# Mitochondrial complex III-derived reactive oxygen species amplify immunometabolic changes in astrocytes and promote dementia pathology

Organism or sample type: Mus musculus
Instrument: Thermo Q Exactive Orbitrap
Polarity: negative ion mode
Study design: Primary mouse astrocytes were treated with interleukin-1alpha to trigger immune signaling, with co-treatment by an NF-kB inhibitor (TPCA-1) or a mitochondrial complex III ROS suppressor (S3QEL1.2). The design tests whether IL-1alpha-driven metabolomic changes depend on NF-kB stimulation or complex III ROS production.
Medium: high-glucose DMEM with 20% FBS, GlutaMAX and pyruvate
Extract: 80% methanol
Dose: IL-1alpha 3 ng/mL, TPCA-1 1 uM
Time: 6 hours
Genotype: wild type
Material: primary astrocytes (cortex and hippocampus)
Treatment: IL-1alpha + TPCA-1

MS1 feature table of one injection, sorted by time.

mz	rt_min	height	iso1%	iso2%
287.911	10.89	9.8e4	-	-
393.073	10.89	9.2e4	-	-
154.055	10.89	7.1e4	-	-
147.041	10.89	6.8e4	-	-
184.985	10.89	6.8e4	-	-
177.981	10.89	6.6e4	-	-
162.023	10.89	5.9e4	-	-
115.051	10.89	5.9e4	-	-
215.092	10.89	5.6e4	-	-
329.965	10.91	2.8e5	-	-
231.098	10.91	2.3e5	-	-
194.906	10.91	2.0e5	-	-
522.170	10.91	1.7e5	-	-
190.039	10.91	1.7e5	-	-
152.883	10.91	1.4e5	-	-
273.101	10.91	1.3e5	-	-
286.070	10.91	1.1e5	-	-
174.953	10.91	1.1e5	-	-
156.066	10.91	1.1e5	-	-
218.049	10.91	1.0e5	-	-
187.097	10.91	8.4e4	-	-
381.098	10.91	8.1e4	-	-
215.045	10.91	8.0e4	-	-
233.024	10.91	6.8e4	-	-
173.957	10.91	6.6e4	-	-
245.052	10.93	3.3e5	-	-
379.100	10.93	2.9e5	-	-
237.124	10.93	2.9e5	-	-
102.020	10.93	2.4e5	-	-
556.164	10.93	1.9e5	-	-
137.986	10.93	1.7e5	-	-
150.886	10.93	1.4e5	-	-
425.070	10.93	8.3e4	-	-
396.114	10.93	8.3e4	-	-
343.082	10.93	6.8e4	-	-
187.061	10.93	6.2e4	-	-
364.136	10.93	5.2e4	-	-
170.833	10.94	3.5e5	-	-
163.991	10.94	2.7e5	-	-
150.023	10.94	2.7e5	20	-
293.099	10.94	2.6e5	-	-
333.059	10.94	1.9e5	-	-
331.962	10.94	1.9e5	-	-
182.012	10.94	1.8e5	-	-
172.830	10.94	1.8e5	-	-
201.952	10.94	1.6e5	-	-
162.077	10.94	1.5e5	-	-
164.002	10.94	1.3e5	-	-
170.997	10.94	1.1e5	-	-
329.075	10.94	1.1e5	-	-
389.921	10.94	8.4e4	-	-
199.978	10.94	8.0e4	-	-
136.040	10.94	7.9e4	-	-
174.829	10.94	6.8e4	-	-
135.971	10.94	5.8e4	-	-
332.058	10.96	3.9e5	-	-
267.024	10.96	3.3e5	-	-
360.087	10.96	3.1e5	26	-
168.836	10.96	2.2e5	-	-
269.021	10.96	1.5e5	-	-
114.056	10.96	1.1e5	-	-
140.072	10.96	8.5e4	-	-
158.082	10.96	8.4e4	-	-
324.982	10.96	8.2e4	-	-
323.109	10.96	5.0e4	-	-
274.051	10.98	2.7e5	-	-
346.055	10.98	2.1e5	-	-
334.055	10.98	1.5e5	-	-
204.033	10.98	8.5e4	-	-
326.979	10.98	7.6e4	-	-
455.072	10.98	7.3e4	-	-
309.109	10.98	6.2e4	-	-
292.084	10.98	6.0e4	-	-
446.151	10.98	5.7e4	-	-
299.037	10.98	5.2e4	-	-
303.083	11.00	3.7e5	14	-
132.954	11.00	3.7e5	-	-
397.114	11.00	2.1e5	-	-
203.092	11.00	8.0e4	-	-
664.116	11.00	7.5e4	-	-
389.144	11.00	6.8e4	-	-
305.064	11.00	5.8e4	-	-
131.957	11.00	4.9e4	-	-
278.000	11.02	1.1e5	-	-
175.086	11.02	9.0e4	-	-
192.088	11.02	8.3e4	-	-
140.994	11.02	4.4e4	-	-
89.044	11.02	3.3e4	-	-
284.098	11.04	1.9e5	-	-
239.115	11.04	1.1e5	-	-
275.993	11.04	7.1e4	-	-
273.057	11.04	6.8e4	-	-
381.023	11.04	6.0e4	-	-
138.056	11.04	4.1e4	-	-
136.051	11.04	4.0e4	-	-
116.072	11.06	3.5e5	-	-
299.099	11.06	1.9e5	-	-
153.868	11.06	7.7e4	-	-
157.062	11.06	7.0e4	-	-
213.099	11.06	6.1e4	-	-
155.865	11.06	4.8e4	-	-
302.064	11.06	4.8e4	-	-
564.089	11.06	4.6e4	-	-
277.991	11.06	4.6e4	-	-
517.017	11.06	3.3e4	-	-
169.834	11.06	3.3e4	-	-
345.141	11.08	1.7e5	-	-
459.060	11.08	1.5e5	-	-
280.036	11.08	1.4e5	-	-
620.143	11.08	1.2e5	-	-
356.103	11.08	1.1e5	-	-
437.078	11.08	1.1e5	-	-
141.030	11.08	9.8e4	-	-
461.056	11.08	9.4e4	-	-
197.808	11.08	7.5e4	-	-
642.125	11.08	6.5e4	-	-
299.073	11.08	6.3e4	-	-
195.810	11.08	6.0e4	-	-
644.122	11.08	5.2e4	-	-
171.077	11.08	4.9e4	-	-
296.081	11.08	3.9e4	-	-
97.029	11.08	3.8e4	-	-
287.063	11.08	3.2e4	-	-
199.805	11.08	3.2e4	-	-
157.025	11.08	3.2e4	-	-
622.140	11.10	9.8e4	-	-
439.074	11.10	8.1e4	-	-
138.031	11.10	7.5e4	-	-
205.071	11.10	5.7e4	-	-
222.098	11.10	5.4e4	-	-
169.040	11.10	4.9e4	-	-
222.070	11.10	4.5e4	-	-
179.035	11.10	3.8e4	-	-
767.232	11.10	3.3e4	-	-
165.030	11.10	3.2e4	-	-
217.083	11.12	4.2e5	-	-
78.959	11.12	3.1e5	-	-
584.166	11.12	1.9e5	-	-
85.029	11.12	1.7e5	-	-
287.101	11.12	1.7e5	-	-
377.113	11.12	7.6e4	-	-
182.058	11.12	5.8e4	-	-
710.181	11.12	5.1e4	-	-
183.006	11.12	4.9e4	-	-
586.164	11.12	4.0e4	-	-
228.064	11.14	3.5e5	-	-
286.104	11.14	2.5e5	-	-
122.985	11.14	2.3e5	-	-
243.098	11.14	1.8e5	-	-
117.056	11.14	9.2e4	-	-
547.102	11.14	8.1e4	-	-
891.249	11.14	6.9e4	-	-
82.041	11.14	6.8e4	-	-
112.051	11.14	3.6e4	-	-
122.036	11.14	3.4e4	-	-
113.024	11.16	3.7e5	-	-
76.521	11.16	2.9e5	-	-
425.145	11.16	1.7e5	-	-
175.061	11.16	1.5e5	-	-
137.024	11.16	1.5e5	-	-
334.126	11.16	8.2e4	-	-
244.059	11.16	6.3e4	-	-
525.118	11.16	6.2e4	-	-
354.053	11.16	6.0e4	-	-
273.092	11.16	5.7e4	-	-
181.071	11.16	5.6e4	-	-
730.163	11.16	5.4e4	-	-
159.066	11.18	1.6e5	-	-
708.184	11.18	1.2e5	32	-
243.077	11.18	7.5e4	-	-
350.048	11.18	7.5e4	-	-
855.271	11.18	5.2e4	-	-
384.091	11.18	4.0e4	-	-
106.041	11.20	9.2e4	-	-
979.290	11.20	8.0e4	-	-
672.208	11.20	6.2e4	-	-
587.119	11.20	6.1e4	-	-
134.036	11.20	5.3e4	-	-
141.056	11.20	3.9e4	-	-
150.056	11.20	3.8e4	-	-
180.030	11.20	3.7e4	-	-
87.055	11.20	3.4e4	-	-
324.084	11.20	3.3e4	-	-
164.071	11.22	1.2e5	-	-
426.161	11.22	9.1e4	-	-
76.521	11.24	3.2e5	-	-
818.207	11.24	1.8e5	29	10
146.025	11.24	1.7e5	-	-
304.060	11.24	1.1e5	-	-
230.022	11.24	1.0e5	-	-
254.078	11.24	8.1e4	-	-
364.022	11.24	6.8e4	-	-
165.055	11.24	5.9e4	-	-
341.109	11.24	5.7e4	-	-
177.078	11.24	5.1e4	-	-
179.046	11.24	4.5e4	-	-
253.092	11.24	4.2e4	-	-
182.046	11.24	3.6e4	-	-
248.033	11.26	3.7e5	-	-
511.124	11.26	1.2e5	-	-
